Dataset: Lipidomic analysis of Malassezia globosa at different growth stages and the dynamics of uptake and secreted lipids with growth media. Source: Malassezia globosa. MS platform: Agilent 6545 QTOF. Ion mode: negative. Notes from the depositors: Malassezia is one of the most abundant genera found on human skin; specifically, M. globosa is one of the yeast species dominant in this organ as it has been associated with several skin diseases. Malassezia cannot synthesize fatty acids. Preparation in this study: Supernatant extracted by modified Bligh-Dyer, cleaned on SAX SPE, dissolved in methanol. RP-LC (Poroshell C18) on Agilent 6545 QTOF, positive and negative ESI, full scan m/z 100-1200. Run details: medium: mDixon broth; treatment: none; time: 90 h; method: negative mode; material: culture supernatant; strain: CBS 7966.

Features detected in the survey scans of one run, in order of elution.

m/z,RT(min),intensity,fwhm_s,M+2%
231.013,11.99,1.2e3,5,-
529.321,11.99,9.9e2,7,-
190.019,12.02,1.8e3,3,-
580.505,12.02,1.0e3,5,-
159.023,12.03,9.8e2,1,-
246.065,12.03,1.0e3,3,-
579.501,12.04,2.4e3,5,-
161.004,12.05,1.5e3,2,-
139.007,12.06,1.3e3,2,-
559.329,12.06,1.5e3,36,-
218.015,12.06,1.0e3,4,-
517.322,12.07,1.3e3,18,-
220.027,12.08,1.0e3,5,-
139.007,12.11,1.7e3,2,-
218.929,12.12,1.4e3,4,-
202.999,12.12,1.0e3,4,-
191.015,12.12,2.2e3,1,-
189.022,12.12,1.2e3,4,-
532.320,12.14,1.1e3,12,-
313.079,12.14,1.3e3,5,-
239.060,12.14,9.9e2,6,-
234.026,12.15,1.4e3,2,-
165.041,12.15,1.3e3,4,-
128.001,12.15,9.7e2,5,-
187.003,12.16,2.7e3,7,-
1019.224,12.16,1.0e3,5,-
460.314,12.18,1.2e3,7,-
220.028,12.21,1.0e3,8,-
559.330,12.22,1.6e3,20,-
265.148,12.22,1.1e3,5,-
471.382,12.24,1.1e3,3,-
146.012,12.27,1.9e3,5,-
218.929,12.27,1.3e3,17,-
161.004,12.27,1.0e3,9,-
123.902,12.28,1.4e3,3,-
489.315,12.29,2.0e3,47,-
558.333,12.29,1.4e3,12,-
193.011,12.30,1.1e3,10,-
417.323,12.32,1.3e3,9,-
145.016,12.33,9.8e2,2,-
156.014,12.35,1.6e3,10,-
231.013,12.35,9.7e2,16,-
841.195,12.38,1.1e3,6,-
163.003,12.39,1.2e3,1,-
177.002,12.39,1.0e3,8,-
158.036,12.41,9.7e2,2,-
221.024,12.42,1.1e3,3,-
107.026,12.42,1.0e3,3,-
109.041,12.44,1.2e3,5,-
247.024,12.48,1.5e3,23,-
415.321,12.48,1.0e3,7,-
218.031,12.49,1.5e3,11,-
255.234,12.49,1.4e3,4,-
245.030,12.49,9.4e2,10,-
105.018,12.52,1.4e3,2,-
177.001,12.53,9.6e2,5,-
175.874,12.55,1.1e3,2,-
173.011,12.56,1.3e3,2,-
275.018,12.59,9.8e2,6,-
532.318,12.60,1.1e3,2,-
486.334,12.61,9.7e2,3,-
219.028,12.62,1.5e3,10,-
218.014,12.62,9.7e2,8,-
104.021,12.64,1.1e3,7,-
218.031,12.66,1.5e3,10,-
128.999,12.66,1.4e3,2,-
558.333,12.67,9.6e2,4,-
109.041,12.68,1.0e3,2,-
105.017,12.68,1.6e3,2,-
247.062,12.69,1.4e3,6,-
116.929,12.69,1.2e3,4,-
246.026,12.72,1.9e3,2,-
170.833,12.72,1.7e3,9,-
530.321,12.73,2.2e3,4,-
103.002,12.74,2.0e3,3,-
191.016,12.74,1.7e3,10,-
230.015,12.74,1.5e3,2,-
955.972,12.75,1.7e3,34,-
176.020,12.75,1.3e3,3,-
701.538,12.75,1.4e3,6,-
473.312,12.75,9.9e2,5,-
112.007,12.76,1.5e3,7,-
697.504,12.78,1.2e3,5,-
235.023,12.78,1.1e3,11,-
220.028,12.78,9.8e2,3,-
284.269,12.80,1.2e3,1,-
116.025,12.81,1.1e3,11,-
231.010,12.84,1.0e3,5,-
104.997,12.86,1.8e3,4,-
159.022,12.86,1.0e3,5,-
821.502,12.86,1.1e3,4,-
983.993,12.88,1.1e3,2,-
173.011,12.88,1.0e3,7,-
955.971,12.89,1.7e3,26,-
337.206,12.90,1.1e3,4,-
177.002,12.91,1.1e3,8,-
160.009,12.94,1.1e3,21,-
147.009,12.94,2.1e3,4,-
149.005,12.99,1.9e3,3,-
220.027,13.00,1.1e3,9,-
629.517,13.04,1.4e3,5,-
630.520,13.04,1.0e3,4,-
246.065,13.05,9.7e2,4,-
159.021,13.06,1.0e3,2,-
262.038,13.06,9.9e2,13,-
231.012,13.08,1.3e3,4,-
284.269,13.09,9.9e2,9,-
218.929,13.10,1.4e3,11,-
107.025,13.13,1.0e3,2,-
129.021,13.15,2.1e3,4,-
128.999,13.16,1.5e3,16,-
174.024,13.17,1.7e3,1,-
207.011,13.18,1.1e3,17,-
156.017,13.18,9.9e2,4,-
1006.229,13.24,2.2e3,5,68
102.005,13.24,9.6e2,8,-
233.030,13.24,9.6e2,6,-
339.202,13.25,1.6e3,9,-
177.002,13.25,1.5e3,4,-
1004.232,13.25,1.1e3,5,-
177.016,13.25,1.3e3,5,-
128.002,13.25,1.1e3,5,-
1005.229,13.26,2.4e3,5,-
107.025,13.27,1.1e3,3,-
473.402,13.29,1.9e3,7,-
201.023,13.29,1.9e3,10,-
163.003,13.30,9.7e2,6,-
160.008,13.31,1.2e3,4,-
805.985,13.31,9.4e2,3,-
960.240,13.32,1.5e3,6,-
232.013,13.33,2.3e3,12,-
959.240,13.34,1.5e3,6,-
246.065,13.34,9.4e2,14,-
186.956,13.35,1.0e3,2,-
274.021,13.36,1.1e3,2,-
165.041,13.37,1.7e3,4,-
159.021,13.37,9.9e2,11,-
313.080,13.38,1.2e3,4,-
177.017,13.39,1.1e3,4,-
335.013,13.41,9.5e2,9,-
177.001,13.42,1.3e3,4,-
148.008,13.43,1.4e3,2,-
179.015,13.43,9.8e2,5,-
134.865,13.44,2.1e3,15,-
123.902,13.44,1.3e3,2,-
219.029,13.45,1.3e3,9,-
230.014,13.45,9.9e2,19,-
161.004,13.47,1.5e3,10,-
200.025,13.50,9.7e2,4,-
139.007,13.50,1.5e3,4,-
173.011,13.52,1.2e3,6,-
109.041,13.52,9.6e2,9,-
217.014,13.53,1.0e3,3,-
983.993,13.53,1.0e3,19,-
156.015,13.54,1.3e3,2,-
170.833,13.55,1.4e3,5,-
105.017,13.56,1.3e3,2,-
185.010,13.56,1.0e3,3,-
102.005,13.57,9.4e2,9,-
206.015,13.60,1.5e3,3,-
192.014,13.61,9.5e2,3,-
189.022,13.63,9.5e2,3,-
176.020,13.64,1.1e3,7,-
193.011,13.64,9.5e2,5,-
190.019,13.65,1.5e3,10,-
159.023,13.66,9.5e2,4,-
249.021,13.69,2.1e3,12,-
128.999,13.70,1.4e3,5,-
175.874,13.70,1.0e3,3,-
147.009,13.71,2.2e3,4,-
231.015,13.72,1.1e3,6,-
235.023,13.74,1.2e3,7,-
207.010,13.75,1.4e3,4,-
149.004,13.77,1.7e3,2,-
136.863,13.77,1.1e3,10,-
582.513,13.79,1.4e3,5,-
532.320,13.79,1.1e3,39,-
104.021,13.80,9.8e2,2,-
202.998,13.80,1.1e3,10,-
107.025,13.80,1.1e3,3,-
192.015,13.81,1.0e3,4,-
161.004,13.82,1.4e3,8,-
218.928,13.85,1.6e3,13,-
339.201,13.86,1.9e3,18,-
113.003,13.86,2.2e3,4,-
177.002,13.87,1.1e3,10,-
337.207,13.87,9.5e2,5,-
142.925,13.87,9.4e2,8,-
247.025,13.87,1.5e3,40,-
1095.857,13.88,1.5e3,5,-
146.013,13.88,1.9e3,2,-
160.008,13.88,1.0e3,3,-
1007.900,13.89,1.5e3,5,-
247.061,13.89,1.2e3,2,-
193.012,13.90,9.7e2,8,-
746.616,13.91,1.3e3,10,-
221.024,13.91,9.5e2,14,-
139.007,13.91,1.7e3,2,-
1008.904,13.92,9.8e2,6,-
247.023,13.93,1.0e3,4,-
186.007,13.94,2.5e3,13,-
156.014,13.95,1.6e3,10,-
220.028,13.96,1.1e3,3,-
218.052,13.96,9.4e2,9,-
103.002,13.99,1.9e3,4,-
185.010,13.99,1.3e3,8,-
173.010,14.01,1.1e3,7,-
132.868,14.03,1.5e3,7,-
459.314,14.06,9.4e2,9,-
139.007,14.07,1.4e3,9,-
112.007,14.08,1.5e3,3,-
105.017,14.09,1.5e3,6,-
415.321,14.10,9.8e2,15,-
773.591,14.10,1.6e3,5,-
176.005,14.12,9.5e2,2,-
175.874,14.12,1.0e3,2,-
559.475,14.13,1.6e3,6,-
119.026,14.13,1.3e3,3,-
234.026,14.15,1.3e3,7,-
231.012,14.15,1.2e3,21,-
293.179,14.16,1.4e3,14,-
560.477,14.16,1.2e3,4,-
156.014,14.16,1.3e3,10,-
337.206,14.16,9.4e2,12,-
160.009,14.18,1.1e3,5,-
246.065,14.18,9.9e2,5,-
128.999,14.18,1.5e3,5,-
116.929,14.18,1.3e3,4,-
143.901,14.19,2.7e3,4,-
191.016,14.20,1.9e3,23,-
193.012,14.20,1.0e3,13,-
218.032,14.21,1.6e3,5,-
473.312,14.21,1.2e3,3,-
529.322,14.22,1.1e3,12,-
262.039,14.24,1.2e3,9,-
517.318,14.25,1.1e3,3,-
255.234,14.26,1.2e3,1,-
219.049,14.28,2.1e3,2,-
207.010,14.28,1.2e3,4,-
231.013,14.28,1.2e3,9,-
173.010,14.30,1.3e3,7,-
104.021,14.30,9.4e2,3,-
177.002,14.31,1.3e3,2,-
102.005,14.32,9.8e2,3,-
219.028,14.33,1.3e3,4,-
116.026,14.34,1.2e3,3,-
200.059,14.34,9.5e2,2,-
230.015,14.34,9.5e2,7,-
246.026,14.34,1.5e3,5,-
109.041,14.35,1.2e3,2,-
220.028,14.36,1.1e3,3,-
460.315,14.36,1.2e3,6,-
246.065,14.36,1.0e3,4,-
657.549,14.38,2.0e3,4,-
247.025,14.38,1.4e3,16,-
429.303,14.39,1.2e3,8,-
513.329,14.39,1.8e3,11,-
107.025,14.41,1.4e3,2,-
503.322,14.41,1.0e3,7,-
159.021,14.41,1.1e3,4,-
417.324,14.42,1.7e3,13,-
104.001,14.43,1.5e3,3,-
429.304,14.44,1.1e3,3,-
113.003,14.45,2.3e3,5,-
559.476,14.46,1.1e3,3,-
517.324,14.48,1.4e3,6,-
132.923,14.50,2.0e3,8,-
159.021,14.51,9.8e2,5,-
462.313,14.52,9.4e2,6,-
182.988,14.52,1.4e3,2,-
148.007,14.52,1.3e3,2,-
1079.247,14.54,1.8e3,5,-
247.061,14.54,1.2e3,3,-
1080.248,14.54,2.7e3,4,46
313.079,14.54,9.4e2,2,-
239.060,14.55,1.2e3,11,-
160.009,14.56,1.0e3,4,-
165.041,14.57,1.4e3,5,-
1168.265,14.57,1.3e3,4,68
1167.262,14.57,9.9e2,4,-
176.020,14.58,1.0e3,3,-
174.828,14.62,1.0e3,6,-
160.008,14.62,1.3e3,4,-
112.007,14.63,1.2e3,3,-
192.015,14.63,1.1e3,4,-
191.016,14.64,2.0e3,1,-
1033.259,14.65,1.2e3,6,-
233.030,14.65,9.8e2,4,-
247.024,14.66,1.6e3,17,-
560.330,14.66,9.6e2,3,-
1034.260,14.67,1.3e3,3,61
109.041,14.71,1.0e3,4,-
220.028,14.71,1.3e3,6,-
155.018,14.73,1.0e3,4,-
517.323,14.74,1.4e3,9,-
415.323,14.75,9.7e2,4,-
284.269,14.76,1.0e3,13,-
175.873,14.78,1.1e3,9,-
177.017,14.79,1.1e3,3,-
172.830,14.79,1.2e3,8,-
805.985,14.79,1.1e3,6,-
529.321,14.82,1.0e3,6,-
118.997,14.83,1.1e3,2,-
186.007,14.84,2.1e3,3,-
219.029,14.84,1.5e3,13,-
112.007,14.86,1.7e3,2,-
218.052,14.86,9.4e2,5,-
230.014,14.87,1.0e3,9,-
116.929,14.87,9.8e2,4,-
218.015,14.87,9.4e2,8,-
557.369,14.87,9.9e2,4,-
134.865,14.88,1.6e3,13,-
123.902,14.90,1.4e3,8,-
235.023,14.90,1.6e3,2,-
532.320,14.93,1.2e3,11,-
104.021,14.98,1.1e3,4,-
233.030,14.99,1.3e3,5,-
159.022,14.99,1.2e3,12,-
155.017,14.99,1.0e3,5,-
231.013,15.02,1.3e3,4,-
255.234,15.03,1.0e3,2,-
155.017,15.08,1.1e3,10,-
201.055,15.08,9.7e2,4,-
128.998,15.08,1.5e3,13,-
235.023,15.10,1.2e3,20,-
149.004,15.11,1.7e3,8,-
443.351,15.11,1.0e3,4,-
220.027,15.12,1.1e3,12,-
990.233,15.12,1.0e3,6,-
311.170,15.13,2.7e3,8,-
991.231,15.13,1.2e3,2,-
451.294,15.13,1.6e3,9,-
174.025,15.13,1.5e3,8,-
459.316,15.13,1.2e3,10,-
246.066,15.13,1.1e3,5,-
216.016,15.13,1.0e3,10,-
185.010,15.13,9.5e2,6,-
989.231,15.14,1.1e3,4,-
339.201,15.14,2.2e3,11,-
337.207,15.14,1.3e3,8,-
745.612,15.15,2.5e3,12,-
246.026,15.15,1.4e3,8,-
134.894,15.15,1.2e3,4,-
132.013,15.15,2.3e3,26,-
156.014,15.15,1.6e3,12,-
1175.780,15.15,1.4e3,7,-
265.149,15.15,1.2e3,4,-
429.287,15.15,1.1e3,6,-
729.618,15.16,1.6e3,7,-
163.004,15.16,1.4e3,2,-
104.997,15.18,2.5e3,10,-
326.189,15.18,1.0e3,5,-
245.029,15.18,1.0e3,6,-
1027.868,15.18,9.8e2,6,-
233.009,15.18,2.5e3,46,-
173.010,15.18,1.5e3,4,-
129.021,15.19,2.4e3,7,-
417.323,15.19,1.9e3,11,-
561.491,15.19,1.4e3,9,-
223.028,15.19,1.1e3,5,-
161.005,15.19,1.4e3,3,-
262.039,15.19,1.2e3,6,-
429.304,15.20,9.8e2,17,-
217.035,15.21,1.1e3,10,-
219.010,15.21,9.7e2,7,-
103.002,15.22,2.6e3,19,-
132.923,15.22,2.1e3,14,-
249.022,15.22,1.8e3,14,-
104.001,15.22,1.1e3,6,-
129.021,15.23,2.4e3,7,-
201.022,15.23,2.0e3,17,-
116.928,15.23,1.8e3,2,-
128.002,15.23,1.3e3,3,-
247.024,15.24,1.6e3,31,-
160.010,15.25,9.9e2,1,-
501.307,15.25,9.8e2,5,-
416.326,15.25,9.8e2,12,-
129.002,15.26,1.2e3,6,-
262.038,15.26,9.9e2,4,-
190.019,15.27,1.8e3,2,-
104.021,15.27,1.1e3,2,-
193.011,15.28,1.1e3,6,-
206.014,15.28,1.3e3,5,-
119.025,15.28,1.1e3,3,-
168.836,15.30,9.8e2,8,-
233.029,15.30,1.2e3,4,-
415.325,15.31,9.6e2,4,-
177.016,15.34,1.4e3,14,-
490.311,15.34,9.5e2,3,-
219.011,15.35,9.7e2,2,-
532.320,15.36,1.1e3,25,-
119.025,15.36,1.1e3,2,-
216.016,15.37,9.5e2,2,-
142.925,15.39,1.5e3,1,-
123.902,15.39,1.2e3,6,-
221.025,15.40,9.8e2,5,-
163.003,15.41,9.9e2,2,-
462.313,15.41,9.5e2,34,-
159.022,15.42,1.1e3,4,-
182.988,15.44,1.4e3,4,-
